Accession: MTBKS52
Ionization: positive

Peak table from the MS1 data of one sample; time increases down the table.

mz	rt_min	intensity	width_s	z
699.375	10.51	4.2e1	5	-
367.155	10.51	1.7e1	5	-
497.323	10.51	1.5e1	6	-
185.990	10.53	1.2e1	6	-
262.231	10.53	5.2e0	4	-
112.479	10.53	3.0e0	5	-
178.999	10.54	3.7e0	4	-
128.956	10.55	2.9e1	12	1
111.985	10.55	1.4e1	5	-
138.995	10.57	4.1e0	4	-
184.992	10.58	1.7e1	6	-
335.260	10.58	1.3e1	6	-
492.297	10.59	1.3e1	3	-
117.965	10.60	1.1e1	4	-
101.510	10.60	5.1e0	6	-
115.969	10.60	2.6e1	4	-
111.523	10.60	2.4e1	10	-
113.020	10.60	1.2e1	6	-
700.373	10.60	1.0e1	4	-
140.964	10.60	9.5e0	4	-
102.131	10.60	5.1e0	8	-
274.867	10.60	4.1e0	3	-
243.894	10.61	1.0e1	6	-
701.357	10.61	4.1e0	3	-
114.973	10.62	1.1e1	2	-
109.026	10.62	3.4e0	4	-
112.976	10.63	7.1e0	4	-
101.012	10.63	6.1e0	4	-
285.131	10.63	4.1e0	6	-
186.970	10.64	2.8e1	4	-
185.992	10.64	1.5e1	5	-
158.010	10.64	9.1e0	7	-
391.302	10.64	4.1e0	3	-
114.020	10.65	6.1e0	4	-
492.291	10.66	1.5e1	7	-
113.020	10.66	1.2e1	4	-
143.963	10.67	2.1e1	5	-
117.952	10.67	5.1e0	4	-
201.016	10.68	2.7e1	12	-
111.988	10.69	1.6e1	12	-
254.921	10.69	5.1e0	5	-
112.522	10.70	1.4e1	7	-
137.986	10.71	1.2e1	3	-
149.954	10.71	6.1e0	2	-
101.012	10.71	4.1e0	3	-
184.994	10.71	2.4e1	9	-
188.985	10.71	4.1e0	3	-
243.890	10.73	6.1e0	4	-
111.525	10.76	2.6e1	18	-
128.957	10.77	3.0e1	13	-
115.972	10.77	2.2e1	13	-
145.959	10.77	1.2e1	10	-
354.288	10.77	1.2e1	6	-
102.095	10.79	1.5e1	7	-
113.025	10.80	1.3e1	6	-
699.359	10.80	1.2e1	4	-
182.989	10.82	3.2e1	4	-
452.247	10.82	6.1e0	5	-
101.513	10.82	6.1e0	7	-
100.018	10.82	6.1e0	4	-
186.966	10.82	2.4e1	5	-
149.032	10.82	5.1e0	4	-
117.965	10.83	1.1e1	4	-
112.518	10.83	1.1e1	3	-
169.988	10.83	1.0e1	5	-
331.155	10.83	4.1e0	3	-
330.140	10.84	7.1e0	3	-
166.001	10.85	9.8e0	4	-
154.996	10.86	2.3e1	4	-
138.983	10.86	4.7e0	5	-
130.972	10.87	2.5e1	30	-
101.014	10.87	7.1e0	3	-
351.159	10.87	4.6e0	3	-
141.001	10.87	2.1e1	14	-
107.080	10.87	5.1e0	7	-
519.343	10.88	3.3e1	5	-
201.016	10.88	2.3e1	7	-
100.014	10.88	1.1e1	11	-
223.995	10.88	9.1e0	5	-
241.893	10.89	1.7e1	6	-
114.966	10.89	5.1e0	7	-
333.133	10.90	6.1e0	4	-
147.969	10.91	4.7e0	2	-
159.975	10.92	9.1e0	7	-
117.967	10.93	1.2e1	7	-
577.283	10.93	1.1e1	5	-
102.094	10.95	1.4e1	7	-
141.007	10.97	1.3e1	7	-
313.926	10.97	6.2e0	4	-
256.929	10.97	6.1e0	4	-
102.132	10.97	5.1e0	5	-
102.016	10.97	4.1e0	3	-
334.252	10.98	2.2e1	3	-
505.249	10.98	2.0e1	5	-
145.957	10.98	1.4e1	9	-
139.994	10.98	3.8e1	9	-
505.265	10.98	2.5e1	8	-
186.973	10.99	2.8e1	5	-
130.972	10.99	2.4e1	20	-
278.226	10.99	1.6e1	5	-
125.972	10.99	6.1e0	2	-
100.015	11.01	1.1e1	4	-
101.512	11.01	5.9e0	3	-
112.520	11.02	1.4e1	7	-
527.238	11.02	8.1e0	3	-
155.003	11.03	3.2e1	4	-
100.512	11.04	3.5e1	40	-
185.995	11.04	1.2e1	5	-
140.962	11.04	7.2e0	7	-
528.249	11.04	5.1e0	4	-
114.974	11.04	5.1e0	5	-
139.027	11.05	5.7e0	7	-
337.310	11.05	4.1e0	5	-
102.130	11.06	5.1e0	4	-
169.983	11.07	1.1e1	4	-
114.025	11.07	5.1e0	5	-
487.267	11.08	1.6e1	5	-
102.039	11.08	8.1e0	4	-
155.982	11.08	4.1e0	4	-
110.523	11.09	6.1e0	4	-
245.871	11.09	4.1e0	6	-
156.969	11.09	3.9e0	5	-
142.968	11.10	1.3e1	10	-
145.963	11.10	1.1e1	5	-
184.992	11.11	3.5e1	8	-
102.096	11.11	1.8e1	9	-
100.014	11.11	1.2e1	6	-
169.989	11.11	9.1e0	4	-
527.237	11.11	7.2e0	3	-
101.011	11.12	4.1e0	7	-
158.009	11.13	1.4e1	4	-
243.894	11.13	9.1e0	9	-
107.084	11.13	4.1e0	4	-
215.900	11.13	3.0e0	4	-
113.019	11.14	1.6e1	25	-
334.254	11.14	1.0e1	5	-
101.511	11.14	7.1e0	10	-
145.931	11.14	4.4e0	6	-
596.314	11.15	9.1e0	4	-
111.526	11.15	2.5e1	2	-
201.014	11.15	2.2e1	5	-
142.991	11.16	8.1e0	5	-
242.888	11.16	5.1e0	9	-
579.295	11.17	3.9e1	15	-
141.003	11.18	1.5e1	10	-
636.209	11.18	5.1e0	4	-
110.023	11.19	4.4e1	89	-
241.893	11.19	2.1e1	9	-
101.511	11.19	7.1e0	10	-
114.973	11.19	5.1e0	7	-
178.997	11.19	4.1e0	6	-
139.995	11.20	2.9e1	4	-
562.279	11.20	4.1e0	5	-
182.980	11.20	3.9e1	4	-
186.974	11.20	2.7e1	5	-
497.320	11.20	1.0e1	5	-
494.340	11.21	5.1e0	5	-
110.523	11.22	4.1e0	5	-
522.301	11.24	4.3e1	4	-
182.988	11.24	3.5e1	6	-
143.966	11.24	2.1e1	4	-
129.956	11.24	4.1e0	5	-
353.278	11.25	4.1e1	5	-
102.095	11.26	1.7e1	10	-
141.003	11.26	1.6e1	4	-
114.983	11.26	5.1e0	4	-
100.965	11.26	4.1e0	5	-
111.525	11.26	2.6e1	8	-
184.996	11.26	2.4e1	5	-
527.251	11.26	1.7e1	3	-
117.964	11.26	1.0e1	7	-
532.357	11.26	9.1e0	4	-
114.017	11.26	6.1e0	4	-
169.987	11.27	1.2e1	3	-
243.901	11.28	7.4e0	3	-
201.016	11.29	2.1e1	6	-
101.076	11.29	7.1e0	3	-
107.076	11.29	6.5e0	7	-
469.131	11.30	7.1e0	5	-
111.962	11.30	6.0e0	3	-
139.994	11.31	3.2e1	5	-
637.193	11.31	7.1e0	6	-
558.176	11.31	1.5e1	7	-
619.286	11.31	7.1e0	3	-
154.998	11.32	2.6e1	3	-
141.001	11.32	2.1e1	11	-
111.983	11.33	1.2e1	6	-
114.021	11.33	3.0e0	3	-
186.980	11.34	2.2e1	4	-
114.976	11.34	4.1e0	4	-
528.268	11.34	4.1e0	5	-
101.969	11.35	4.1e0	4	-
102.013	11.36	6.1e0	7	-
101.015	11.36	5.4e0	5	-
143.965	11.37	2.3e1	4	-
111.523	11.37	2.2e1	5	-
100.962	11.37	5.1e0	8	-
581.292	11.37	5.1e0	4	-
185.997	11.38	1.5e1	2	-
223.992	11.38	1.2e1	4	-
